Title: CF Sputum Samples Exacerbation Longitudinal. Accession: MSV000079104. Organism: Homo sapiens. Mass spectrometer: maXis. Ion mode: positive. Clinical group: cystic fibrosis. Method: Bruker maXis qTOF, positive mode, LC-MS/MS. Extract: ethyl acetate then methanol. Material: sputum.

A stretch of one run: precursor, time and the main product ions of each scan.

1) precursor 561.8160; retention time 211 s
| m/z | rel. int. |
|---|---|
| 120.082 | 39 |
| 186.124 | 33 |
| 212.102 | 38 |
| 214.118 | 31 |
| 217.119 | 100 |
| 304.157 | 32 |
| 328.161 | 39 |
| 400.678 | 36 |
| 403.195 | 44 |
| 416.848 | 32 |
| 489.878 | 29 |
| 497.243 | 30 |
| 514.281 | 44 |
| 514.319 | 32 |

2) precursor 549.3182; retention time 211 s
| m/z | rel. int. |
|---|---|
| 187.108 | 81 |
| 201.125 | 73 |
| 217.082 | 100 |
| 229.153 | 85 |
| 287.180 | 66 |
| 317.654 | 77 |
| 329.117 | 67 |
| 469.178 | 75 |
| 490.169 | 72 |
| 508.455 | 69 |
| 512.502 | 69 |
| 516.628 | 67 |
| 527.281 | 74 |
| 528.017 | 70 |

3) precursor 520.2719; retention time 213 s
| m/z | rel. int. |
|---|---|
| 120.084 | 100 |
| 136.079 | 43 |
| 173.066 | 40 |
| 203.067 | 56 |
| 260.084 | 42 |
| 372.228 | 40 |
| 422.143 | 43 |
| 424.887 | 40 |
| 454.212 | 38 |
| 455.332 | 40 |
| 470.291 | 38 |
| 498.497 | 38 |
| 498.537 | 38 |
| 498.990 | 43 |

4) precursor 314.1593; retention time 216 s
| m/z | rel. int. |
|---|---|
| 124.089 | 44 |
| 133.039 | 47 |
| 195.096 | 43 |
| 212.107 | 49 |
| 217.093 | 46 |
| 228.105 | 68 |
| 265.138 | 46 |
| 267.919 | 43 |
| 278.119 | 49 |
| 278.908 | 65 |
| 281.141 | 45 |
| 282.909 | 48 |
| 284.142 | 100 |
| 296.916 | 90 |

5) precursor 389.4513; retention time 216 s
| m/z | rel. int. |
|---|---|
| 102.055 | 47 |
| 129.064 | 88 |
| 130.069 | 55 |
| 173.092 | 100 |
| 173.132 | 52 |
| 244.132 | 48 |
| 252.890 | 58 |
| 294.912 | 54 |
| 312.918 | 96 |
| 330.881 | 53 |
| 341.850 | 52 |
| 358.122 | 50 |
| 360.881 | 48 |
| 386.202 | 48 |

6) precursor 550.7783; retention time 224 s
| m/z | rel. int. |
|---|---|
| 132.100 | 53 |
| 143.122 | 39 |
| 159.097 | 44 |
| 189.121 | 42 |
| 211.141 | 46 |
| 217.140 | 45 |
| 229.157 | 85 |
| 392.200 | 64 |
| 406.214 | 43 |
| 424.838 | 55 |
| 463.784 | 46 |
| 507.499 | 42 |
| 519.015 | 100 |
| 536.760 | 39 |

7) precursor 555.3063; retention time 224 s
| m/z | rel. int. |
|---|---|
| 187.110 | 100 |
| 187.135 | 30 |
| 203.145 | 43 |
| 205.104 | 29 |
| 215.141 | 45 |
| 219.102 | 35 |
| 229.154 | 40 |
| 354.902 | 43 |
| 398.180 | 43 |
| 417.182 | 29 |
| 450.820 | 31 |
| 503.790 | 31 |
| 521.748 | 28 |
| 552.907 | 29 |

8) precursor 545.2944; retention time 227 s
| m/z | rel. int. |
|---|---|
| 132.083 | 48 |
| 143.122 | 51 |
| 147.118 | 46 |
| 229.155 | 72 |
| 244.111 | 100 |
| 301.323 | 49 |
| 314.131 | 48 |
| 318.147 | 53 |
| 404.779 | 46 |
| 424.469 | 47 |
| 480.993 | 77 |
| 498.499 | 59 |
| 538.172 | 52 |
| 543.288 | 47 |

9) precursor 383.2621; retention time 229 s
| m/z | rel. int. |
|---|---|
| 110.026 | 6 |
| 113.059 | 10 |
| 115.074 | 15 |
| 223.109 | 8 |
| 282.762 | 6 |
| 300.145 | 6 |
| 304.214 | 100 |
| 304.712 | 51 |
| 305.219 | 9 |
| 309.871 | 7 |
| 328.129 | 6 |
| 332.977 | 6 |
| 350.879 | 6 |
| 372.136 | 9 |

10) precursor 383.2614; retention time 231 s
| m/z | rel. int. |
|---|---|
| 113.060 | 73 |
| 130.103 | 54 |
| 242.182 | 54 |
| 261.791 | 58 |
| 263.963 | 61 |
| 304.215 | 100 |
| 304.712 | 94 |
| 305.204 | 59 |
| 318.883 | 56 |
| 324.060 | 63 |
| 332.208 | 55 |
| 349.089 | 57 |
| 362.880 | 72 |
| 374.863 | 57 |

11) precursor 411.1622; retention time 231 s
| m/z | rel. int. |
|---|---|
| 159.093 | 47 |
| 208.081 | 41 |
| 256.087 | 38 |
| 271.154 | 37 |
| 318.128 | 35 |
| 320.395 | 35 |
| 330.925 | 48 |
| 352.861 | 48 |
| 353.138 | 39 |
| 368.885 | 37 |
| 370.885 | 83 |
| 371.885 | 40 |
| 388.892 | 100 |
| 388.980 | 35 |

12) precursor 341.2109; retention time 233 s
| m/z | rel. int. |
|---|---|
| 110.072 | 46 |
| 115.056 | 33 |
| 132.084 | 49 |
| 132.103 | 33 |
| 223.156 | 72 |
| 224.907 | 32 |
| 234.919 | 33 |
| 251.154 | 100 |
| 252.928 | 33 |
| 260.916 | 39 |
| 270.924 | 37 |
| 296.876 | 34 |
| 297.898 | 32 |
| 336.915 | 34 |

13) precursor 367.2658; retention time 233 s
| m/z | rel. int. |
|---|---|
| 147.000 | 32 |
| 158.119 | 100 |
| 159.036 | 35 |
| 170.063 | 31 |
| 201.127 | 32 |
| 216.138 | 30 |
| 247.911 | 45 |
| 249.902 | 31 |
| 268.878 | 33 |
| 288.936 | 46 |
| 292.098 | 37 |
| 316.864 | 34 |
| 321.904 | 30 |
| 353.135 | 31 |

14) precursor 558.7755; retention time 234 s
| m/z | rel. int. |
|---|---|
| 166.092 | 59 |
| 187.147 | 50 |
| 229.153 | 44 |
| 318.076 | 34 |
| 318.187 | 35 |
| 377.716 | 33 |
| 388.903 | 44 |
| 456.437 | 36 |
| 498.506 | 36 |
| 509.246 | 79 |
| 509.750 | 56 |
| 519.917 | 33 |
| 550.299 | 47 |
| 558.776 | 100 |

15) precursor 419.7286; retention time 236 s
| m/z | rel. int. |
|---|---|
| 120.083 | 38 |
| 149.026 | 37 |
| 159.091 | 100 |
| 170.063 | 67 |
| 272.176 | 52 |
| 312.169 | 30 |
| 338.183 | 29 |
| 360.027 | 27 |
| 360.378 | 27 |
| 360.938 | 29 |
| 385.225 | 30 |
| 390.202 | 27 |
| 398.855 | 29 |
| 411.218 | 39 |

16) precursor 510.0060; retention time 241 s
| m/z | rel. int. |
|---|---|
| 110.088 | 62 |
| 159.089 | 100 |
| 214.162 | 57 |
| 351.864 | 59 |
| 388.896 | 67 |
| 402.201 | 76 |
| 403.195 | 58 |
| 425.019 | 59 |
| 429.358 | 58 |
| 434.180 | 65 |
| 436.185 | 56 |
| 443.175 | 60 |
| 468.218 | 59 |
| 481.929 | 56 |

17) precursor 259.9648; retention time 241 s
| m/z | rel. int. |
|---|---|
| 119.958 | 25 |
| 133.977 | 28 |
| 142.985 | 50 |
| 166.098 | 25 |
| 175.898 | 35 |
| 180.914 | 28 |
| 198.923 | 26 |
| 200.927 | 62 |
| 215.934 | 26 |
| 216.923 | 26 |
| 218.938 | 68 |
| 221.932 | 30 |
| 236.949 | 100 |
| 252.945 | 27 |

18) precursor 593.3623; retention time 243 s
| m/z | rel. int. |
|---|---|
| 189.127 | 100 |
| 231.097 | 45 |
| 231.176 | 47 |
| 263.136 | 56 |
| 302.210 | 42 |
| 401.682 | 46 |
| 413.276 | 41 |
| 442.738 | 42 |
| 447.893 | 48 |
| 457.220 | 44 |
| 468.209 | 48 |
| 488.153 | 50 |
| 499.822 | 52 |
| 533.257 | 41 |

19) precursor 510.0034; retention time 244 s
| m/z | rel. int. |
|---|---|
| 159.090 | 71 |
| 159.116 | 100 |
| 337.858 | 52 |
| 372.890 | 50 |
| 373.190 | 58 |
| 374.191 | 80 |
| 388.710 | 50 |
| 393.875 | 56 |
| 408.367 | 61 |
| 411.219 | 90 |
| 415.212 | 47 |
| 417.226 | 53 |
| 422.863 | 47 |
| 445.264 | 56 |

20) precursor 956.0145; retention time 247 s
| m/z | rel. int. |
|---|---|
| 149.077 | 94 |
| 274.099 | 78 |
| 441.303 | 75 |
| 583.313 | 95 |
| 612.306 | 100 |
| 617.290 | 81 |
| 724.760 | 84 |
| 731.532 | 80 |
| 742.392 | 78 |
| 808.097 | 77 |
| 831.201 | 86 |
| 840.718 | 91 |
| 874.644 | 86 |
| 877.135 | 77 |

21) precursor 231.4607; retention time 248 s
| m/z | rel. int. |
|---|---|
| 109.099 | 55 |
| 133.980 | 64 |
| 134.937 | 55 |
| 143.942 | 62 |
| 143.997 | 100 |
| 151.018 | 59 |
| 162.011 | 89 |
| 165.944 | 53 |
| 186.924 | 65 |
| 191.942 | 91 |
| 192.105 | 54 |
| 193.949 | 62 |
| 194.911 | 70 |
| 200.949 | 68 |

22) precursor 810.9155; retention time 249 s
| m/z | rel. int. |
|---|---|
| 96.046 | 55 |
| 121.090 | 45 |
| 202.130 | 46 |
| 266.121 | 47 |
| 461.224 | 50 |
| 515.959 | 53 |
| 558.961 | 50 |
| 634.306 | 46 |
| 652.743 | 63 |
| 676.270 | 58 |
| 678.254 | 52 |
| 683.832 | 50 |
| 774.371 | 100 |
| 807.458 | 65 |

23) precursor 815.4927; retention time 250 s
| m/z | rel. int. |
|---|---|
| 257.120 | 33 |
| 442.271 | 41 |
| 458.263 | 30 |
| 459.747 | 31 |
| 469.200 | 32 |
| 489.324 | 31 |
| 571.320 | 35 |
| 642.730 | 32 |
| 651.737 | 31 |
| 684.391 | 49 |
| 686.414 | 39 |
| 774.752 | 37 |
| 813.429 | 36 |
| 815.488 | 100 |

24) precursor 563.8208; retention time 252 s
| m/z | rel. int. |
|---|---|
| 292.918 | 44 |
| 302.178 | 42 |
| 312.158 | 100 |
| 339.708 | 45 |
| 379.228 | 45 |
| 397.250 | 67 |
| 398.249 | 76 |
| 407.224 | 51 |
| 410.239 | 40 |
| 425.240 | 50 |
| 426.255 | 46 |
| 449.252 | 42 |
| 498.506 | 41 |
| 507.519 | 41 |

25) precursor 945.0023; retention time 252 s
| m/z | rel. int. |
|---|---|
| 243.134 | 37 |
| 245.129 | 41 |
| 274.090 | 81 |
| 413.118 | 43 |
| 479.246 | 48 |
| 518.226 | 55 |
| 536.313 | 38 |
| 582.783 | 47 |
| 681.985 | 53 |
| 696.174 | 41 |
| 784.304 | 38 |
| 830.145 | 43 |
| 937.013 | 49 |
| 945.003 | 100 |

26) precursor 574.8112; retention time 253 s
| m/z | rel. int. |
|---|---|
| 118.088 | 35 |
| 166.093 | 39 |
| 200.157 | 37 |
| 249.129 | 32 |
| 259.112 | 37 |
| 259.176 | 39 |
| 303.181 | 41 |
| 392.821 | 37 |
| 459.273 | 39 |
| 488.303 | 35 |
| 508.801 | 40 |
| 526.267 | 37 |
| 539.970 | 34 |
| 574.818 | 100 |

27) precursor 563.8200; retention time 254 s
| m/z | rel. int. |
|---|---|
| 129.055 | 82 |
| 366.319 | 81 |
| 388.900 | 88 |
| 399.209 | 74 |
| 409.840 | 72 |
| 412.298 | 77 |
| 435.882 | 77 |
| 438.829 | 81 |
| 462.255 | 73 |
| 482.782 | 70 |
| 498.217 | 98 |
| 498.488 | 70 |
| 505.730 | 84 |
| 507.498 | 100 |

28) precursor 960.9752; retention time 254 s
| m/z | rel. int. |
|---|---|
| 279.136 | 55 |
| 292.101 | 56 |
| 339.286 | 61 |
| 492.732 | 63 |
| 495.189 | 77 |
| 496.180 | 67 |
| 528.189 | 90 |
| 798.834 | 55 |
| 823.661 | 56 |
| 833.262 | 54 |
| 839.374 | 100 |
| 850.870 | 57 |
| 852.148 | 70 |
| 871.686 | 60 |

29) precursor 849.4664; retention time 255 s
| m/z | rel. int. |
|---|---|
| 166.090 | 59 |
| 217.145 | 100 |
| 223.109 | 49 |
| 245.135 | 98 |
| 246.125 | 47 |
| 353.142 | 51 |
| 429.350 | 52 |
| 438.237 | 59 |
| 500.258 | 49 |
| 696.222 | 60 |
| 714.568 | 80 |
| 737.001 | 52 |
| 766.718 | 53 |
| 789.876 | 52 |

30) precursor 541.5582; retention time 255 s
| m/z | rel. int. |
|---|---|
| 187.112 | 28 |
| 339.715 | 28 |
| 349.066 | 27 |
| 442.491 | 34 |
| 451.341 | 26 |
| 451.494 | 26 |
| 451.992 | 39 |
| 452.500 | 31 |
| 480.489 | 100 |
| 498.497 | 91 |
| 498.991 | 38 |
| 505.506 | 27 |
| 507.504 | 66 |
| 516.515 | 31 |

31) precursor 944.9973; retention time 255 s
| m/z | rel. int. |
|---|---|
| 126.056 | 61 |
| 168.068 | 59 |
| 214.121 | 59 |
| 233.150 | 66 |
| 274.089 | 67 |
| 314.099 | 57 |
| 352.200 | 58 |
| 367.154 | 83 |
| 415.180 | 65 |
| 415.212 | 60 |
| 832.705 | 62 |
| 884.377 | 100 |
| 933.173 | 59 |
| 940.550 | 59 |

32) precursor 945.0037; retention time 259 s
| m/z | rel. int. |
|---|---|
| 124.111 | 56 |
| 127.055 | 58 |
| 169.107 | 58 |
| 204.087 | 93 |
| 252.097 | 57 |
| 253.110 | 65 |
| 314.078 | 60 |
| 625.729 | 60 |
| 641.746 | 55 |
| 710.886 | 53 |
| 718.366 | 61 |
| 793.645 | 61 |
| 889.367 | 64 |
| 944.996 | 100 |

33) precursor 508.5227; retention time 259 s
| m/z | rel. int. |
|---|---|
| 173.130 | 100 |
| 238.034 | 34 |
| 316.156 | 34 |
| 324.164 | 38 |
| 358.989 | 45 |
| 389.098 | 36 |
| 394.199 | 43 |
| 400.120 | 50 |
| 427.389 | 36 |
| 428.291 | 81 |
| 446.858 | 34 |
| 454.836 | 34 |
| 469.765 | 41 |
| 488.831 | 35 |

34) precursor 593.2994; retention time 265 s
| m/z | rel. int. |
|---|---|
| 185.163 | 100 |
| 200.137 | 47 |
| 328.190 | 48 |
| 440.303 | 50 |
| 442.120 | 59 |
| 442.256 | 50 |
| 443.682 | 62 |
| 460.848 | 47 |
| 479.708 | 64 |
| 487.226 | 55 |
| 487.806 | 60 |
| 503.803 | 62 |
| 513.763 | 51 |
| 545.966 | 53 |

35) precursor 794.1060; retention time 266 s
| m/z | rel. int. |
|---|---|
| 136.078 | 39 |
| 227.175 | 36 |
| 270.184 | 33 |
| 407.734 | 91 |
| 408.244 | 100 |
| 408.749 | 42 |
| 476.757 | 32 |
| 489.777 | 40 |
| 490.275 | 53 |
| 588.799 | 34 |
| 641.696 | 42 |
| 646.340 | 36 |
| 654.173 | 34 |
| 784.934 | 47 |

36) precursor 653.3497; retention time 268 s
| m/z | rel. int. |
|---|---|
| 141.103 | 44 |
| 229.156 | 100 |
| 242.149 | 58 |
| 384.749 | 42 |
| 399.710 | 42 |
| 400.841 | 41 |
| 455.987 | 45 |
| 471.833 | 53 |
| 474.815 | 62 |
| 495.843 | 45 |
| 532.807 | 45 |
| 584.942 | 49 |
| 608.132 | 41 |
| 609.974 | 50 |

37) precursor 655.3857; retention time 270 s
| m/z | rel. int. |
|---|---|
| 179.050 | 34 |
| 203.133 | 40 |
| 246.089 | 46 |
| 359.177 | 92 |
| 435.388 | 38 |
| 440.289 | 57 |
| 442.276 | 52 |
| 458.241 | 48 |
| 472.267 | 98 |
| 473.263 | 34 |
| 526.299 | 40 |
| 543.346 | 35 |
| 571.328 | 100 |
| 572.340 | 37 |

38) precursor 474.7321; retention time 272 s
| m/z | rel. int. |
|---|---|
| 133.087 | 39 |
| 346.662 | 79 |
| 361.660 | 42 |
| 369.662 | 44 |
| 370.165 | 55 |
| 372.908 | 39 |
| 387.185 | 45 |
| 397.223 | 41 |
| 399.877 | 55 |
| 409.188 | 58 |
| 414.268 | 60 |
| 418.192 | 100 |
| 418.696 | 85 |
| 419.836 | 44 |

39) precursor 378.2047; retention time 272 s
| m/z | rel. int. |
|---|---|
| 174.128 | 31 |
| 272.926 | 33 |
| 274.896 | 30 |
| 294.906 | 100 |
| 295.095 | 29 |
| 295.904 | 30 |
| 299.907 | 40 |
| 312.911 | 46 |
| 320.880 | 34 |
| 329.880 | 30 |
| 330.918 | 100 |
| 331.904 | 39 |
| 338.873 | 29 |
| 343.666 | 29 |

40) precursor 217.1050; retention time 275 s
| m/z | rel. int. |
|---|---|
| 101.946 | 49 |
| 113.964 | 38 |
| 145.950 | 48 |
| 152.069 | 48 |
| 156.964 | 42 |
| 170.963 | 43 |
| 174.928 | 41 |
| 176.981 | 35 |
| 182.935 | 44 |
| 184.962 | 39 |
| 192.961 | 43 |
| 199.997 | 42 |
| 200.950 | 100 |
| 212.961 | 43 |

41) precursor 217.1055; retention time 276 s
| m/z | rel. int. |
|---|---|
| 100.990 | 91 |
| 129.983 | 57 |
| 131.999 | 62 |
| 152.954 | 57 |
| 158.968 | 58 |
| 162.070 | 56 |
| 166.963 | 59 |
| 170.947 | 68 |
| 182.937 | 54 |
| 183.946 | 66 |
| 200.002 | 100 |
| 201.953 | 65 |
| 209.951 | 78 |
| 217.105 | 61 |

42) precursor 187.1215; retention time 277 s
| m/z | rel. int. |
|---|---|
| 97.990 | 37 |
| 109.107 | 43 |
| 116.971 | 35 |
| 124.976 | 44 |
| 134.943 | 100 |
| 134.975 | 47 |
| 142.988 | 40 |
| 143.041 | 42 |
| 143.980 | 33 |
| 144.004 | 37 |
| 146.036 | 36 |
| 149.119 | 48 |
| 158.978 | 42 |
| 161.968 | 37 |

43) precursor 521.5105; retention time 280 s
| m/z | rel. int. |
|---|---|
| 306.705 | 51 |
| 343.869 | 48 |
| 378.985 | 57 |
| 383.419 | 52 |
| 402.908 | 51 |
| 424.834 | 55 |
| 434.865 | 49 |
| 451.501 | 60 |
| 458.497 | 48 |
| 474.825 | 59 |
| 498.586 | 64 |
| 507.498 | 100 |
| 508.011 | 52 |
| 510.013 | 48 |

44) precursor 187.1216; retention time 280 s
| m/z | rel. int. |
|---|---|
| 103.953 | 41 |
| 108.957 | 40 |
| 115.969 | 100 |
| 117.931 | 43 |
| 124.972 | 50 |
| 126.971 | 75 |
| 133.977 | 41 |
| 134.972 | 43 |
| 135.917 | 41 |
| 135.982 | 43 |
| 144.966 | 52 |
| 161.956 | 46 |
| 171.968 | 43 |
| 174.907 | 40 |

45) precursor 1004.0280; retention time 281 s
| m/z | rel. int. |
|---|---|
| 187.147 | 29 |
| 292.101 | 38 |
| 292.128 | 30 |
| 293.099 | 30 |
| 486.255 | 43 |
| 657.238 | 28 |
| 659.242 | 28 |
| 663.009 | 33 |
| 709.746 | 32 |
| 802.793 | 54 |
| 900.644 | 36 |
| 944.002 | 100 |
| 944.999 | 43 |
| 975.096 | 35 |

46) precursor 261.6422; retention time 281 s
| m/z | rel. int. |
|---|---|
| 106.964 | 22 |
| 115.967 | 45 |
| 133.980 | 26 |
| 143.995 | 36 |
| 180.946 | 22 |
| 192.083 | 22 |
| 200.932 | 36 |
| 201.922 | 24 |
| 212.900 | 22 |
| 218.940 | 32 |
| 231.930 | 21 |
| 236.947 | 100 |
| 238.947 | 29 |
| 252.966 | 29 |

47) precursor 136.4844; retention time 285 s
| m/z | rel. int. |
|---|---|
| 88.959 | 32 |
| 93.068 | 29 |
| 95.081 | 26 |
| 97.957 | 36 |
| 97.990 | 26 |
| 106.966 | 32 |
| 115.969 | 30 |
| 116.932 | 78 |
| 121.089 | 51 |
| 122.095 | 28 |
| 124.974 | 62 |
| 125.971 | 31 |
| 133.980 | 35 |
| 134.943 | 100 |

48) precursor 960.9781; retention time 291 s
| m/z | rel. int. |
|---|---|
| 136.075 | 41 |
| 274.091 | 46 |
| 274.121 | 37 |
| 354.231 | 49 |
| 436.269 | 45 |
| 528.177 | 41 |
| 594.369 | 39 |
| 808.646 | 41 |
| 847.645 | 39 |
| 871.756 | 40 |
| 903.483 | 41 |
| 903.627 | 36 |
| 949.206 | 41 |
| 960.974 | 100 |

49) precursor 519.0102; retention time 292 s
| m/z | rel. int. |
|---|---|
| 187.085 | 51 |
| 327.891 | 51 |
| 387.150 | 63 |
| 395.480 | 45 |
| 396.866 | 48 |
| 399.830 | 47 |
| 414.864 | 48 |
| 442.487 | 100 |
| 450.322 | 48 |
| 452.542 | 79 |
| 467.873 | 49 |
| 480.497 | 49 |
| 498.488 | 52 |
| 507.501 | 100 |

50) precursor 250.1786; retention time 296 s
| m/z | rel. int. |
|---|---|
| 112.921 | 47 |
| 115.961 | 51 |
| 117.998 | 55 |
| 153.025 | 44 |
| 155.927 | 48 |
| 163.968 | 56 |
| 185.905 | 46 |
| 191.938 | 52 |
| 200.946 | 52 |
| 209.957 | 56 |
| 230.938 | 51 |
| 234.939 | 100 |
| 236.866 | 74 |
| 239.942 | 49 |

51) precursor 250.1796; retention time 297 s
| m/z | rel. int. |
|---|---|
| 109.998 | 53 |
| 132.930 | 50 |
| 136.965 | 53 |
| 146.915 | 100 |
| 192.017 | 58 |
| 198.941 | 59 |
| 200.950 | 56 |
| 203.965 | 49 |
| 206.949 | 58 |
| 221.994 | 51 |
| 230.925 | 59 |
| 232.937 | 50 |
| 234.951 | 49 |
| 239.939 | 49 |

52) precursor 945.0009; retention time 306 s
| m/z | rel. int. |
|---|---|
| 103.056 | 99 |
| 144.111 | 100 |
| 168.066 | 75 |
| 214.127 | 99 |
| 277.168 | 97 |
| 280.171 | 67 |
| 413.248 | 72 |
| 431.774 | 85 |
| 473.703 | 78 |
| 673.370 | 68 |
| 725.736 | 80 |
| 737.719 | 100 |
| 753.331 | 71 |
| 945.010 | 85 |

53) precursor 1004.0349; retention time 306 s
| m/z | rel. int. |
|---|---|
| 204.090 | 39 |
| 807.672 | 41 |
| 855.695 | 35 |
| 870.658 | 42 |
| 873.626 | 69 |
| 880.703 | 58 |
| 889.124 | 63 |
| 892.385 | 55 |
| 894.788 | 59 |
| 941.783 | 34 |
| 943.994 | 100 |
| 945.001 | 51 |
| 946.057 | 39 |
| 974.729 | 46 |

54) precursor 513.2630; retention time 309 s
| m/z | rel. int. |
|---|---|
| 141.058 | 31 |
| 215.142 | 29 |
| 264.280 | 30 |
| 291.285 | 26 |
| 331.885 | 27 |
| 361.399 | 33 |
| 372.888 | 27 |
| 394.475 | 37 |
| 405.853 | 40 |
| 409.333 | 30 |
| 446.819 | 32 |
| 453.231 | 100 |
| 454.230 | 27 |
| 455.233 | 31 |

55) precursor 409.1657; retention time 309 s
| m/z | rel. int. |
|---|---|
| 276.879 | 23 |
| 296.170 | 22 |
| 300.166 | 23 |
| 303.881 | 22 |
| 310.905 | 25 |
| 315.240 | 28 |
| 334.866 | 22 |
| 341.923 | 25 |
| 350.874 | 26 |
| 357.351 | 30 |
| 368.344 | 22 |
| 370.888 | 67 |
| 388.893 | 53 |
| 409.160 | 100 |

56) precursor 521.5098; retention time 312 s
| m/z | rel. int. |
|---|---|
| 401.487 | 54 |
| 411.797 | 63 |
| 419.844 | 46 |
| 422.229 | 52 |
| 424.484 | 76 |
| 425.162 | 51 |
| 433.475 | 52 |
| 442.491 | 56 |
| 443.486 | 61 |
| 452.991 | 51 |
| 460.857 | 46 |
| 464.007 | 100 |
| 489.993 | 52 |
| 507.497 | 46 |

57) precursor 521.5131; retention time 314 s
| m/z | rel. int. |
|---|---|
| 135.004 | 53 |
| 338.872 | 51 |
| 360.121 | 52 |
| 370.931 | 69 |
| 390.812 | 51 |
| 395.482 | 97 |
| 417.861 | 51 |
| 447.842 | 53 |
| 448.807 | 52 |
| 450.470 | 80 |
| 479.320 | 65 |
| 480.478 | 100 |
| 507.508 | 51 |
| 519.242 | 51 |

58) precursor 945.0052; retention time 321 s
| m/z | rel. int. |
|---|---|
| 206.088 | 50 |
| 222.071 | 49 |
| 235.108 | 50 |
| 301.167 | 57 |
| 454.348 | 52 |
| 512.245 | 62 |
| 647.385 | 58 |
| 672.781 | 50 |
| 711.443 | 49 |
| 725.671 | 57 |
| 811.665 | 51 |
| 828.712 | 53 |
| 891.778 | 60 |
| 944.994 | 100 |

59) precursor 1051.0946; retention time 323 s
| m/z | rel. int. |
|---|---|
| 129.055 | 33 |
| 132.904 | 28 |
| 183.148 | 40 |
| 222.175 | 23 |
| 229.156 | 100 |
| 342.254 | 24 |
| 437.196 | 28 |
| 667.845 | 34 |
| 765.424 | 27 |
| 938.597 | 21 |
| 943.972 | 34 |
| 986.783 | 26 |
| 990.538 | 23 |
| 1003.546 | 30 |

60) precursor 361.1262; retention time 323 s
| m/z | rel. int. |
|---|---|
| 121.101 | 46 |
| 132.052 | 39 |
| 208.138 | 44 |
| 214.920 | 46 |
| 254.888 | 53 |
| 256.001 | 48 |
| 274.886 | 42 |
| 297.898 | 40 |
| 299.891 | 40 |
| 300.887 | 40 |
| 302.887 | 63 |
| 320.897 | 100 |
| 330.400 | 40 |
| 338.917 | 62 |

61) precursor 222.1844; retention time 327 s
| m/z | rel. int. |
|---|---|
| 101.949 | 38 |
| 115.972 | 35 |
| 116.937 | 38 |
| 121.928 | 36 |
| 122.949 | 59 |
| 134.943 | 83 |
| 137.031 | 36 |
| 140.959 | 55 |
| 152.956 | 48 |
| 158.972 | 100 |
| 170.968 | 44 |
| 173.934 | 36 |
| 176.978 | 68 |
| 177.984 | 36 |

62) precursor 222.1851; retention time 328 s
| m/z | rel. int. |
|---|---|
| 101.955 | 100 |
| 120.089 | 33 |
| 136.949 | 34 |
| 138.967 | 31 |
| 140.959 | 57 |
| 150.918 | 43 |
| 153.946 | 33 |
| 158.891 | 35 |
| 158.972 | 61 |
| 164.928 | 41 |
| 174.978 | 32 |
| 176.982 | 69 |
| 181.922 | 34 |
| 200.952 | 44 |

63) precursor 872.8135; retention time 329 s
| m/z | rel. int. |
|---|---|
| 101.070 | 23 |
| 215.140 | 28 |
| 249.113 | 30 |
| 254.177 | 23 |
| 306.148 | 100 |
| 307.160 | 47 |
| 535.804 | 29 |
| 570.804 | 28 |
| 575.332 | 26 |
| 728.768 | 24 |
| 731.688 | 26 |
| 747.650 | 33 |
| 769.686 | 30 |
| 793.436 | 24 |

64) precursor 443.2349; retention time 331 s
| m/z | rel. int. |
|---|---|
| 220.106 | 14 |
| 314.205 | 17 |
| 331.222 | 20 |
| 336.866 | 20 |
| 337.200 | 16 |
| 340.857 | 20 |
| 341.379 | 22 |
| 344.855 | 15 |
| 352.869 | 17 |
| 353.861 | 20 |
| 363.100 | 15 |
| 367.829 | 17 |
| 397.299 | 18 |
| 443.233 | 100 |

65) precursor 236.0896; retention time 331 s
| m/z | rel. int. |
|---|---|
| 109.996 | 48 |
| 110.975 | 48 |
| 151.101 | 50 |
| 163.123 | 53 |
| 169.941 | 52 |
| 173.937 | 53 |
| 182.939 | 81 |
| 186.970 | 51 |
| 191.920 | 48 |
| 198.932 | 62 |
| 200.945 | 100 |
| 201.943 | 48 |
| 210.049 | 50 |
| 216.059 | 52 |

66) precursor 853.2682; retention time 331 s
| m/z | rel. int. |
|---|---|
| 104.053 | 31 |
| 136.082 | 27 |
| 158.963 | 32 |
| 203.111 | 29 |
| 205.106 | 32 |
| 331.207 | 42 |
| 409.224 | 35 |
| 437.190 | 100 |
| 438.204 | 50 |
| 555.775 | 27 |
| 642.215 | 28 |
| 692.708 | 28 |
| 707.738 | 35 |
| 748.729 | 29 |

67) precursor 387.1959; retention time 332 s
| m/z | rel. int. |
|---|---|
| 153.030 | 11 |
| 175.016 | 100 |
| 176.021 | 10 |
| 177.027 | 12 |
| 231.082 | 10 |
| 243.864 | 18 |
| 275.069 | 14 |
| 302.339 | 12 |
| 312.912 | 18 |
| 313.121 | 12 |
| 316.226 | 12 |
| 323.255 | 15 |
| 326.278 | 10 |
| 331.131 | 22 |

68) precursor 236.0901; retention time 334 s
| m/z | rel. int. |
|---|---|
| 121.033 | 70 |
| 121.101 | 62 |
| 125.088 | 54 |
| 136.084 | 66 |
| 146.911 | 62 |
| 152.954 | 100 |
| 164.926 | 56 |
| 166.955 | 61 |
| 170.965 | 74 |
| 180.911 | 56 |
| 181.946 | 53 |
| 200.944 | 58 |
| 216.932 | 53 |
| 218.935 | 85 |

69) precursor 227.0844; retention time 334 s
| m/z | rel. int. |
|---|---|
| 107.086 | 31 |
| 121.030 | 33 |
| 143.997 | 100 |
| 161.968 | 30 |
| 162.935 | 33 |
| 164.108 | 33 |
| 164.925 | 34 |
| 169.941 | 37 |
| 175.043 | 32 |
| 182.938 | 37 |
| 185.103 | 31 |
| 186.979 | 29 |
| 191.947 | 41 |
| 198.937 | 32 |

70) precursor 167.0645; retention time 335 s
| m/z | rel. int. |
|---|---|
| 94.937 | 43 |
| 102.984 | 54 |
| 107.085 | 35 |
| 118.970 | 40 |
| 121.028 | 100 |
| 124.975 | 45 |
| 125.015 | 46 |
| 125.971 | 45 |
| 125.989 | 40 |
| 134.948 | 42 |
| 142.024 | 47 |
| 143.985 | 44 |
| 148.020 | 45 |
| 151.016 | 50 |

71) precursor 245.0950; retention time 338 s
| m/z | rel. int. |
|---|---|
| 107.085 | 100 |
| 135.081 | 88 |
| 138.034 | 42 |
| 146.053 | 39 |
| 152.949 | 37 |
| 161.055 | 38 |
| 163.907 | 44 |
| 172.065 | 73 |
| 196.907 | 45 |
| 198.132 | 43 |
| 199.923 | 37 |
| 212.140 | 45 |
| 214.879 | 40 |
| 230.932 | 69 |

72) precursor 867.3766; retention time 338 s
| m/z | rel. int. |
|---|---|
| 159.071 | 8 |
| 159.091 | 8 |
| 245.140 | 8 |
| 331.131 | 7 |
| 364.151 | 7 |
| 453.171 | 100 |
| 454.173 | 48 |
| 455.164 | 12 |
| 456.186 | 14 |
| 641.771 | 10 |
| 754.238 | 9 |
| 760.647 | 8 |
| 768.682 | 7 |
| 805.615 | 9 |

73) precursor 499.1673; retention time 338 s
| m/z | rel. int. |
|---|---|
| 185.014 | 34 |
| 186.017 | 24 |
| 187.025 | 22 |
| 228.040 | 23 |
| 233.049 | 27 |
| 242.151 | 30 |
| 252.056 | 23 |
| 259.066 | 41 |
| 293.068 | 33 |
| 365.097 | 36 |
| 373.861 | 23 |
| 437.198 | 100 |
| 438.196 | 43 |
| 471.167 | 28 |

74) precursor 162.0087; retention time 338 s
| m/z | rel. int. |
|---|---|
| 97.961 | 82 |
| 101.949 | 100 |
| 107.046 | 53 |
| 107.075 | 45 |
| 115.970 | 55 |
| 116.004 | 59 |
| 121.090 | 58 |
| 124.972 | 70 |
| 133.085 | 67 |
| 133.984 | 65 |
| 134.947 | 53 |
| 135.111 | 45 |
| 148.117 | 60 |
| 149.129 | 54 |

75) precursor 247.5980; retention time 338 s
| m/z | rel. int. |
|---|---|
| 105.067 | 34 |
| 107.085 | 66 |
| 133.043 | 38 |
| 135.080 | 100 |
| 143.994 | 26 |
| 147.152 | 22 |
| 155.919 | 24 |
| 165.928 | 24 |
| 186.908 | 23 |
| 194.038 | 25 |
| 200.952 | 40 |
| 222.947 | 24 |
| 227.070 | 23 |
| 235.924 | 24 |

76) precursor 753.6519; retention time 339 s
| m/z | rel. int. |
|---|---|
| 101.070 | 33 |
| 105.054 | 34 |
| 120.069 | 40 |
| 136.078 | 52 |
| 187.145 | 46 |
| 215.145 | 39 |
| 283.129 | 100 |
| 337.170 | 40 |
| 437.191 | 48 |
| 437.214 | 63 |
| 438.192 | 41 |
| 456.782 | 43 |
| 627.493 | 47 |
| 712.739 | 37 |

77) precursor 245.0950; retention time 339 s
| m/z | rel. int. |
|---|---|
| 98.977 | 86 |
| 114.030 | 55 |
| 128.982 | 52 |
| 135.081 | 100 |
| 140.986 | 82 |
| 156.044 | 52 |
| 156.063 | 53 |
| 178.936 | 53 |
| 185.910 | 55 |
| 194.909 | 66 |
| 212.942 | 64 |
| 230.932 | 68 |
| 232.922 | 56 |
| 239.941 | 61 |

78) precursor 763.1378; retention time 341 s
| m/z | rel. int. |
|---|---|
| 135.006 | 36 |
| 169.128 | 34 |
| 187.149 | 63 |
| 216.133 | 42 |
| 343.205 | 100 |
| 438.216 | 73 |
| 592.252 | 40 |
| 616.257 | 32 |
| 663.691 | 36 |
| 673.840 | 35 |
| 674.413 | 40 |
| 677.124 | 39 |
| 698.687 | 32 |
| 760.571 | 34 |

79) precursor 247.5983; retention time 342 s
| m/z | rel. int. |
|---|---|
| 107.085 | 22 |
| 108.095 | 25 |
| 128.991 | 27 |
| 134.067 | 27 |
| 166.943 | 44 |
| 169.949 | 28 |
| 178.978 | 23 |
| 182.935 | 29 |
| 192.031 | 23 |
| 200.949 | 100 |
| 209.951 | 26 |
| 216.944 | 23 |
| 219.095 | 24 |
| 229.105 | 23 |

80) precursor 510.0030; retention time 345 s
| m/z | rel. int. |
|---|---|
| 184.073 | 52 |
| 201.076 | 45 |
| 225.983 | 46 |
| 324.218 | 41 |
| 335.276 | 38 |
| 359.884 | 66 |
| 370.835 | 42 |
| 379.342 | 55 |
| 388.887 | 100 |
| 394.930 | 46 |
| 432.159 | 43 |
| 434.831 | 43 |
| 446.846 | 44 |
| 467.297 | 48 |

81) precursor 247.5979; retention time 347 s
| m/z | rel. int. |
|---|---|
| 87.019 | 20 |
| 98.976 | 50 |
| 107.086 | 59 |
| 110.975 | 25 |
| 111.023 | 18 |
| 133.041 | 35 |
| 135.080 | 100 |
| 140.986 | 26 |
| 143.036 | 29 |
| 151.929 | 18 |
| 155.002 | 21 |
| 169.053 | 25 |
| 184.951 | 20 |
| 196.087 | 19 |

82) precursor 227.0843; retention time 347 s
| m/z | rel. int. |
|---|---|
| 98.973 | 57 |
| 102.972 | 53 |
| 107.086 | 76 |
| 112.013 | 52 |
| 116.071 | 63 |
| 128.984 | 74 |
| 135.080 | 100 |
| 136.945 | 58 |
| 138.971 | 60 |
| 140.987 | 57 |
| 146.918 | 60 |
| 147.926 | 57 |
| 178.061 | 56 |
| 184.213 | 57 |

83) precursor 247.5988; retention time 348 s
| m/z | rel. int. |
|---|---|
| 98.976 | 44 |
| 105.071 | 28 |
| 107.086 | 97 |
| 119.089 | 29 |
| 125.028 | 24 |
| 135.081 | 100 |
| 136.993 | 19 |
| 140.988 | 29 |
| 155.076 | 18 |
| 156.044 | 26 |
| 158.996 | 17 |
| 169.052 | 23 |
| 209.052 | 27 |
| 223.968 | 20 |

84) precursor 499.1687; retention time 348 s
| m/z | rel. int. |
|---|---|
| 143.003 | 63 |
| 173.014 | 54 |
| 185.013 | 60 |
| 203.025 | 59 |
| 233.049 | 72 |
| 249.034 | 64 |
| 251.061 | 71 |
| 289.070 | 53 |
| 337.103 | 83 |
| 365.090 | 98 |
| 383.111 | 72 |
| 437.199 | 70 |
| 453.155 | 100 |
| 471.180 | 72 |

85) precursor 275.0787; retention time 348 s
| m/z | rel. int. |
|---|---|
| 107.087 | 78 |
| 114.034 | 32 |
| 135.082 | 100 |
| 140.988 | 46 |
| 150.044 | 73 |
| 152.951 | 32 |
| 154.044 | 35 |
| 162.937 | 38 |
| 169.056 | 64 |
| 190.043 | 30 |
| 229.928 | 33 |
| 230.971 | 36 |
| 240.936 | 50 |
| 252.916 | 34 |

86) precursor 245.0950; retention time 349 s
| m/z | rel. int. |
|---|---|
| 87.018 | 18 |
| 107.086 | 76 |
| 119.085 | 24 |
| 134.035 | 29 |
| 135.082 | 100 |
| 136.990 | 19 |
| 140.985 | 42 |
| 142.047 | 34 |
| 143.036 | 21 |
| 156.044 | 27 |
| 169.055 | 28 |
| 191.942 | 19 |
| 203.025 | 22 |
| 209.052 | 33 |

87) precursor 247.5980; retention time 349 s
| m/z | rel. int. |
|---|---|
| 98.977 | 16 |
| 107.085 | 41 |
| 108.090 | 11 |
| 110.975 | 22 |
| 123.039 | 19 |
| 134.028 | 15 |
| 135.081 | 100 |
| 140.049 | 11 |
| 140.987 | 17 |
| 143.003 | 15 |
| 150.046 | 14 |
| 159.001 | 11 |
| 191.038 | 11 |
| 200.949 | 27 |

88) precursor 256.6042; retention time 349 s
| m/z | rel. int. |
|---|---|
| 107.085 | 71 |
| 135.081 | 100 |
| 143.038 | 36 |
| 147.033 | 36 |
| 161.063 | 42 |
| 181.072 | 34 |
| 184.024 | 32 |
| 198.892 | 33 |
| 204.920 | 32 |
| 205.092 | 34 |
| 213.938 | 31 |
| 225.032 | 31 |
| 235.875 | 33 |
| 252.949 | 47 |

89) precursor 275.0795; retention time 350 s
| m/z | rel. int. |
|---|---|
| 87.019 | 29 |
| 107.086 | 43 |
| 134.032 | 35 |
| 135.081 | 100 |
| 140.984 | 35 |
| 169.055 | 32 |
| 177.090 | 34 |
| 195.915 | 31 |
| 200.926 | 47 |
| 204.925 | 32 |
| 214.917 | 46 |
| 234.957 | 36 |
| 241.944 | 31 |
| 263.068 | 32 |

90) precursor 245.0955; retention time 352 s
| m/z | rel. int. |
|---|---|
| 98.975 | 20 |
| 105.070 | 18 |
| 107.085 | 66 |
| 110.976 | 30 |
| 124.991 | 16 |
| 134.033 | 16 |
| 135.081 | 100 |
| 139.042 | 13 |
| 140.988 | 38 |
| 142.047 | 14 |
| 169.055 | 14 |
| 191.038 | 17 |
| 207.949 | 16 |
| 239.935 | 14 |

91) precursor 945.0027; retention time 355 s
| m/z | rel. int. |
|---|---|
| 104.108 | 95 |
| 159.071 | 96 |
| 286.145 | 79 |
| 343.164 | 72 |
| 372.954 | 68 |
| 476.783 | 100 |
| 737.865 | 66 |
| 763.916 | 74 |
| 817.197 | 67 |
| 817.675 | 64 |
| 818.517 | 74 |
| 835.170 | 59 |
| 835.613 | 64 |
| 853.008 | 70 |
